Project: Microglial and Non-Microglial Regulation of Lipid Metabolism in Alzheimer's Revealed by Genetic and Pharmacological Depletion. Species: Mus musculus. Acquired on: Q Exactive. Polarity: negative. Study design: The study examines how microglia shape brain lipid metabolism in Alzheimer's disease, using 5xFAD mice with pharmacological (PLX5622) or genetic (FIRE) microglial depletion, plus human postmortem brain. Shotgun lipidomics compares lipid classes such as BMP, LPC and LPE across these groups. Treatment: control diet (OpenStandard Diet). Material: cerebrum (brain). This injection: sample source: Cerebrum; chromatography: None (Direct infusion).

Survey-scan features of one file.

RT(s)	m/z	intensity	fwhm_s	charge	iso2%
226	945.385	1.5e4	6	-	-
227	927.883	2.6e4	3	-	-
227	775.437	2.2e4	7	-	-
227	624.445	1.7e4	3	-	-
227	812.397	1.6e4	7	-	-
227	802.513	1.5e4	3	-	-
227	862.977	1.5e4	5	-	-
227	567.533	3.3e4	11	-	-
227	723.454	2.1e4	10	-	-
227	918.427	1.9e4	6	-	-
228	835.623	1.8e4	13	-	-
228	620.959	1.7e4	7	-	-
228	968.422	1.4e4	3	-	-
229	724.448	1.5e4	12	-	-
230	796.985	1.8e4	5	-	-
230	879.603	1.7e4	8	-	-
230	776.556	1.7e4	4	-	-
231	674.946	3.7e4	7	-	-
231	785.438	1.8e4	4	-	-
231	611.283	1.9e4	4	-	-
231	634.334	1.7e4	7	-	-
231	621.287	1.7e4	5	-	-
231	666.342	1.5e4	6	-	-
232	552.972	2.0e4	7	-	-
232	987.917	1.5e4	7	-	-
232	784.950	1.9e4	7	-	-
232	570.962	1.3e4	6	-	-
233	823.578	1.6e4	9	-	-
233	727.506	1.2e4	4	-	-
233	817.532	1.2e4	4	-	-
233	742.536	1.8e4	7	-	-
233	812.397	1.7e4	4	-	-
233	606.944	1.6e4	7	-	-
233	806.543	1.6e4	3	-	-
233	779.401	1.4e4	2	-	-
236	980.935	1.8e4	5	-	-
236	740.382	1.8e4	4	-	-
236	886.604	1.4e4	6	-	-
236	805.519	1.6e4	4	-	-
237	902.931	1.8e4	7	-	-
237	611.283	1.3e4	2	-	-
238	738.502	1.6e4	8	-	-
238	920.941	1.4e4	5	-	-
